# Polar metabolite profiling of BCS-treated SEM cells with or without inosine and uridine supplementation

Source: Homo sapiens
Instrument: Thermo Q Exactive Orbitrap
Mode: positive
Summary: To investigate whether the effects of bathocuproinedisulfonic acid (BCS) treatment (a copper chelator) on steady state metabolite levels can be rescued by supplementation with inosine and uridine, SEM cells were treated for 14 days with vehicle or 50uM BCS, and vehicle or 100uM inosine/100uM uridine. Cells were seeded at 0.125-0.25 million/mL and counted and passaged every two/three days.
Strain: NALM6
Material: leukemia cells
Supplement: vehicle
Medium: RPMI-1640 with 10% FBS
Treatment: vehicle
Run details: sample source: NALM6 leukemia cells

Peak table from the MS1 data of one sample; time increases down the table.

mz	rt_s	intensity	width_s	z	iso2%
524.161	464	2.7e5	11	-	-
373.054	464	2.6e5	13	-	-
384.113	464	2.6e5	9	-	-
298.113	464	2.6e5	11	-	-
442.037	464	2.4e5	13	-	-
181.049	464	2.3e5	8	-	-
163.075	464	2.2e5	13	-	-
281.139	464	2.1e5	24	-	-
306.099	464	2.0e5	9	-	-
95.013	464	1.7e5	7	-	-
333.064	466	1.0e6	8	-	-
280.102	466	9.5e5	22	-	-
414.123	466	8.6e5	14	-	-
349.074	466	8.5e5	13	-	-
78.067	466	8.2e5	18	-	-
660.063	466	4.6e5	18	-	-
270.148	466	4.5e5	23	-	-
482.094	466	3.6e5	14	-	-
131.082	466	3.4e5	17	-	-
196.064	466	3.3e5	14	-	-
204.044	466	3.1e5	20	-	-
282.101	466	3.1e5	16	-	-
329.004	466	2.9e5	37	-	-
415.028	466	2.6e5	23	-	-
321.079	466	2.6e5	17	-	-
427.389	466	2.6e5	7	-	-
309.129	466	2.4e5	9	-	-
193.159	466	2.1e5	21	-	-
426.047	466	1.9e5	7	-	-
323.094	467	7.6e5	16	-	-
84.044	467	5.9e5	6	-	-
146.165	467	5.1e5	25	-	-
440.120	467	3.1e5	8	-	-
219.057	467	2.7e5	16	-	-
152.047	467	2.7e5	21	-	-
128.143	467	2.4e5	18	-	-
136.039	467	2.3e5	10	-	-
139.050	467	2.2e5	24	-	-
91.052	467	2.2e5	20	-	-
438.378	467	1.9e5	25	-	-
720.587	467	1.7e5	24	-	-
233.046	467	1.6e5	9	-	-
366.139	467	1.5e5	15	-	-
283.078	467	1.4e5	17	-	-
91.054	467	1.4e5	21	-	-
106.086	468	5.5e5	57	-	-
358.071	468	4.8e5	20	-	-
128.070	468	2.3e5	15	-	-
172.152	468	2.3e5	51	-	-
784.582	468	2.1e5	11	-	-
345.056	468	1.5e5	9	-	-
154.100	469	5.9e5	18	-	-
352.123	469	4.3e5	15	-	-
721.505	469	3.7e5	58	1	-
233.113	469	2.5e5	28	-	-
526.140	469	2.2e5	13	-	-
368.099	469	2.0e5	6	-	-
211.169	469	1.8e5	16	-	-
774.598	469	1.5e5	14	-	-
506.257	469	1.1e5	14	-	-
102.128	470	4.9e5	13	-	-
72.081	470	4.6e5	16	-	-
188.176	470	2.9e5	33	-	-
234.076	470	2.3e5	13	-	-
245.194	470	2.1e5	18	-	-
304.161	471	2.8e5	15	-	-
71.939	471	1.1e5	12	-	-
374.130	472	4.5e5	13	-	-
248.035	472	4.5e5	17	-	-
123.989	472	2.6e5	15	-	-
208.170	472	1.4e5	15	-	-
459.074	474	3.8e5	17	-	-
173.201	474	3.3e5	25	-	-
132.102	474	3.1e5	30	-	-
620.435	474	2.0e5	45	-	-
159.113	474	2.0e5	33	-	-
125.071	474	1.7e5	23	-	-
229.118	474	1.6e5	12	-	-
170.050	474	1.5e5	6	-	-
394.352	474	1.5e5	15	-	-
384.295	474	1.4e5	9	-	-
219.995	474	1.2e5	7	-	-
328.109	474	1.2e5	10	-	-
774.633	474	1.1e5	14	-	-
461.358	475	7.7e5	16	1	-
141.999	475	6.3e5	18	-	-
457.303	475	5.1e5	15	-	-
228.111	475	3.8e5	17	-	-
339.107	475	2.2e5	9	-	-
189.087	475	1.7e5	17	-	-
150.027	475	1.5e5	31	-	-
290.268	475	1.4e5	14	-	-
288.069	475	1.4e5	13	-	-
420.084	475	1.3e5	14	-	-
188.128	475	1.2e5	6	-	-
186.124	475	1.0e5	10	-	-
194.118	476	2.6e5	106	-	-
98.984	476	1.8e5	14	-	-
396.394	476	1.1e5	7	-	-
686.096	477	6.7e5	13	1	-
428.035	477	2.9e5	12	-	-
270.102	477	2.5e5	16	-	-
172.133	477	1.8e5	37	-	-
410.374	477	1.8e5	14	-	-
123.092	477	1.7e5	17	-	-
445.382	477	1.4e5	15	-	-
400.305	477	1.4e5	8	-	-
202.180	477	1.4e5	15	-	-
368.315	477	1.1e5	7	-	-
73.790	478	6.5e5	14	-	-
542.069	478	6.4e5	13	-	-
463.088	478	4.5e5	14	-	-
234.061	478	2.5e5	13	-	-
403.304	478	2.4e5	38	-	-
412.389	478	2.2e5	13	-	-
582.989	478	1.6e5	8	-	-
428.384	478	1.6e5	10	-	-
73.901	478	1.4e5	7	-	-
759.569	478	1.1e5	8	-	-
397.165	479	4.1e5	22	-	-
214.180	479	2.5e5	23	-	-
73.789	479	1.9e5	20	-	-
371.315	479	1.1e5	12	-	-
278.086	480	6.8e5	45	-	-
298.039	480	3.9e5	8	-	-
169.058	480	3.0e5	7	-	-
251.185	480	2.6e5	30	-	-
789.128	480	2.5e5	11	-	-
169.986	480	2.2e5	7	-	-
300.201	480	1.6e5	22	-	-
134.118	480	1.6e5	10	-	-
149.060	480	1.2e5	13	-	-
358.367	480	1.2e5	15	-	-
147.070	482	9.9e5	7	-	-
147.081	482	7.8e5	14	-	-
147.065	482	2.5e5	10	-	-
283.175	482	1.5e5	20	-	-
151.097	482	1.4e5	15	-	-
130.043	483	5.6e5	18	-	-
235.041	483	2.9e5	5	-	-
126.014	483	2.3e5	13	-	-
485.074	483	2.1e5	25	-	-
172.141	483	1.8e5	25	-	-
256.175	483	1.8e5	16	-	-
225.039	483	1.5e5	13	-	-
131.047	484	6.9e5	20	-	-
130.009	484	5.4e5	11	-	-
507.126	484	2.2e5	10	-	-
469.080	484	2.0e5	5	-	-
400.253	484	1.8e5	28	-	-
914.144	484	1.6e5	6	-	-
520.084	484	1.3e5	8	-	-
173.092	484	1.3e5	13	-	-
864.126	484	1.2e5	9	-	-
251.046	484	1.2e5	8	-	-
130.011	485	8.2e5	7	-	-
126.017	485	7.6e5	3	-	-
470.076	485	6.4e5	11	-	-
130.056	485	5.7e5	17	-	-
172.080	485	4.8e5	17	-	-
125.984	485	4.5e5	7	-	-
130.042	485	3.0e5	20	-	-
190.119	485	2.8e5	15	-	-
143.056	485	2.4e5	6	-	-
294.044	485	2.3e5	10	-	-
460.075	485	1.8e5	9	-	-
848.131	485	1.7e5	16	-	-
168.052	485	1.6e5	9	-	-
582.590	485	1.6e5	8	-	-
562.105	485	1.3e5	15	-	-
220.081	486	8.0e5	14	-	-
126.026	486	6.7e5	14	-	-
130.088	486	5.8e5	7	-	-
774.077	486	3.3e5	17	-	-
445.977	486	3.0e5	21	-	-
200.068	486	2.9e5	13	-	-
111.026	486	2.0e5	10	-	-
260.076	486	1.9e5	24	-	-
585.554	486	1.8e5	7	-	-
285.058	486	1.7e5	22	-	-
387.053	486	1.5e5	13	-	-
266.087	487	9.9e5	21	1	-
523.048	487	9.0e5	24	1	-
147.028	487	6.3e5	22	-	-
365.071	487	6.0e5	11	-	-
419.081	487	5.9e5	41	-	-
273.018	487	5.2e5	23	-	-
876.107	487	3.7e5	9	-	-
322.076	487	3.3e5	23	-	-
378.046	487	2.2e5	11	-	-
80.964	487	2.1e5	14	-	-
473.119	487	1.9e5	11	-	-
518.093	487	1.6e5	13	-	-
184.060	487	1.5e5	14	-	-
451.108	487	1.4e5	15	-	-
170.096	487	1.3e5	11	-	-
751.093	489	7.3e5	10	1	22
143.048	489	6.7e5	11	-	-
351.055	489	3.7e5	25	-	-
192.087	489	1.8e5	29	-	-
324.023	489	1.4e5	16	-	-
130.034	489	1.3e5	15	-	-
147.095	489	1.2e5	16	-	-
306.081	489	1.2e5	7	-	-
127.021	490	1.0e6	15	-	-
398.032	490	8.0e5	24	-	-
193.054	490	5.4e5	21	-	-
775.071	490	4.8e5	20	-	-
113.023	490	4.8e5	8	-	-
323.060	490	4.0e5	23	-	-
552.083	490	3.5e5	9	-	-
264.071	490	3.0e5	9	-	-
736.099	490	2.5e5	20	-	-
274.091	490	2.2e5	17	-	-
249.060	490	1.9e5	20	-	-
376.067	490	1.7e5	17	-	-
449.050	490	1.6e5	28	-	-
125.984	491	5.5e5	10	-	-
282.081	491	2.6e5	15	-	-
259.092	491	2.6e5	11	-	-
648.061	491	1.9e5	15	-	-
275.087	491	1.9e5	23	-	-
277.102	491	1.6e5	18	-	-
518.062	491	1.6e5	13	-	-
449.037	491	1.6e5	9	-	-
176.055	491	1.5e5	23	-	-
377.071	491	1.2e5	17	-	-
420.318	491	1.2e5	9	-	-
219.057	491	1.2e5	7	-	-
169.044	491	1.2e5	11	-	-
130.065	491	1.2e5	13	-	-
337.030	491	1.1e5	9	-	-
146.045	492	6.9e5	25	-	-
126.017	492	6.1e5	16	-	-
127.019	492	4.3e5	16	-	-
126.061	492	3.5e5	13	-	-
540.045	492	3.5e5	13	-	-
500.055	492	2.5e5	28	-	-
72.044	492	2.2e5	24	-	-
525.043	492	1.6e5	21	-	-
824.092	492	1.5e5	15	-	-
276.155	492	1.1e5	9	-	-
301.114	493	7.1e5	14	-	-
147.084	493	5.9e5	16	-	-
126.059	493	4.7e5	20	-	-
173.056	493	4.2e5	18	-	-
217.082	493	3.1e5	15	-	-
126.028	493	2.9e5	10	-	-
147.086	493	2.6e5	18	-	-
369.085	493	2.4e5	17	-	-
746.568	493	1.6e5	17	-	-
284.097	493	1.6e5	18	-	-
411.076	493	1.6e5	11	-	-
160.060	493	1.4e5	21	-	-
78.067	493	1.4e5	11	-	-
357.081	493	1.4e5	18	-	-
666.132	494	7.9e5	15	1	-
347.097	494	1.8e5	18	-	-
419.110	494	1.8e5	22	-	-
140.034	494	1.6e5	13	-	-
189.087	494	1.6e5	11	-	-
144.065	494	1.5e5	34	-	-
377.052	494	1.5e5	15	-	-
236.076	494	1.3e5	14	-	-
361.171	494	1.1e5	9	-	-
146.980	495	6.6e5	26	-	-
450.104	495	5.1e5	22	-	-
293.084	495	4.9e5	21	-	-
387.035	495	4.2e5	22	-	-
130.012	495	3.7e5	22	-	-
333.569	495	3.1e5	10	-	-
177.031	495	2.4e5	15	-	-
304.113	495	2.4e5	11	-	-
400.016	495	2.4e5	15	-	-
115.039	495	2.4e5	18	-	-
154.050	495	2.4e5	52	-	-
211.064	495	2.1e5	17	-	-
305.049	495	2.1e5	24	-	-
235.634	495	2.1e5	16	-	-
240.048	495	1.8e5	18	-	-
389.011	495	1.7e5	18	-	-
297.081	495	1.6e5	16	-	-
395.995	495	1.5e5	13	-	-
100.039	495	1.3e5	14	-	-
537.042	497	8.8e5	20	1	-
365.105	497	4.7e5	20	-	-
125.985	497	3.9e5	7	-	-
398.017	497	3.0e5	17	-	-
255.058	497	2.8e5	11	-	-
393.082	497	2.6e5	26	-	-
861.112	497	1.9e5	18	-	-
399.033	497	1.8e5	24	-	-
398.129	497	1.5e5	13	-	-
159.029	498	7.3e5	18	-	-
113.023	498	7.1e5	17	-	-
360.149	498	3.9e5	17	-	-
190.071	498	3.7e5	14	-	-
347.071	498	3.6e5	11	-	-
97.028	498	3.4e5	20	-	-
611.085	498	2.8e5	24	-	-
312.092	498	2.3e5	24	-	-
310.039	498	2.3e5	23	-	-
323.144	498	2.2e5	23	-	-
320.060	498	2.1e5	20	-	-
164.055	498	2.0e5	23	-	-
337.073	498	2.0e5	17	-	-
388.033	498	1.8e5	16	-	-
329.061	498	1.7e5	10	-	-
214.995	498	1.6e5	20	-	-
718.572	498	1.6e5	20	-	-
449.107	498	1.5e5	14	-	-
136.589	498	1.3e5	8	-	-
197.045	498	1.3e5	15	-	-
145.061	498	1.1e5	8	-	-
123.100	498	9.5e4	7	-	-
255.016	499	8.0e5	18	-	-
134.045	499	5.6e5	13	-	-
111.008	499	4.4e5	21	-	-
218.066	499	3.3e5	18	-	-
567.058	499	2.5e5	15	-	-
126.055	499	1.9e5	7	-	-
233.066	499	1.5e5	16	-	-
589.282	499	1.4e5	9	-	-
308.097	499	1.4e5	11	-	-
394.078	500	9.4e5	21	1	-
377.087	500	8.9e5	24	-	-
237.006	500	8.5e5	18	-	-
335.081	500	7.4e5	23	-	-
486.071	500	7.0e5	22	-	-
215.066	500	5.2e5	20	-	-
234.080	500	4.9e5	21	-	-
253.091	500	4.7e5	18	-	-
435.019	500	3.3e5	15	-	-
433.095	500	3.2e5	13	-	-
136.039	500	3.1e5	34	-	-
133.055	500	3.1e5	9	-	-
248.076	500	3.0e5	25	-	-
276.118	500	2.5e5	9	-	-
338.085	500	2.3e5	28	-	-
277.074	500	1.7e5	18	-	-
391.086	500	1.6e5	15	-	-
380.167	500	1.5e5	8	-	-
507.064	500	1.3e5	9	-	-
163.071	500	1.3e5	17	-	-
399.012	501	9.1e5	22	-	-
245.076	501	6.3e5	14	-	-
337.093	501	5.8e5	26	-	-
157.061	501	4.5e5	13	-	-
363.052	501	2.5e5	15	-	-
461.016	501	1.8e5	13	-	-
214.071	501	1.7e5	13	-	-
395.026	501	1.6e5	18	-	-
70.029	501	1.6e5	10	-	-
260.114	501	1.2e5	6	-	-
166.071	502	9.2e5	17	-	-
249.108	502	8.3e5	47	-	-
276.998	502	7.6e5	20	-	-
373.037	502	6.6e5	16	-	-
87.044	502	5.5e5	18	-	-
165.087	502	5.3e5	6	-	-
206.066	502	5.1e5	8	-	-
321.092	502	4.8e5	13	-	-
231.097	502	3.7e5	7	-	-
291.068	502	3.3e5	14	-	-
340.087	502	3.1e5	30	-	-
375.052	502	2.5e5	20	-	-
197.056	502	2.0e5	17	-	-
129.102	502	2.0e5	7	-	-
329.047	502	1.9e5	15	-	-
413.037	502	1.7e5	18	-	-
182.045	502	1.5e5	15	-	-
386.092	502	1.5e5	11	-	-
133.066	503	4.9e5	13	-	-
268.102	503	4.8e5	25	-	-
133.055	503	4.7e5	8	-	-
133.069	503	4.5e5	6	-	-
285.069	503	4.0e5	8	-	-
345.042	503	3.4e5	14	-	-
293.097	503	3.2e5	28	-	-
145.097	503	2.6e5	17	-	-
213.122	503	2.5e5	23	-	-
418.960	503	2.4e5	9	-	-
743.087	503	2.0e5	14	-	-
88.039	505	8.7e5	13	-	-
74.024	505	8.3e5	11	-	-
375.040	505	7.7e5	32	-	-
185.071	505	5.8e5	5	-	-
134.058	505	5.2e5	16	-	-
324.092	505	3.7e5	22	-	-
492.114	505	3.5e5	9	-	-
111.055	505	3.3e5	160	-	-
414.104	505	2.5e5	6	-	-
415.083	505	2.1e5	14	-	-
444.134	505	2.1e5	13	-	-
286.113	505	1.9e5	14	-	-
187.126	505	1.8e5	40	-	-
239.066	505	1.6e5	9	-	-
86.096	506	5.3e5	7	-	-
521.994	506	1.7e5	24	-	-
342.102	507	9.5e5	21	-	-
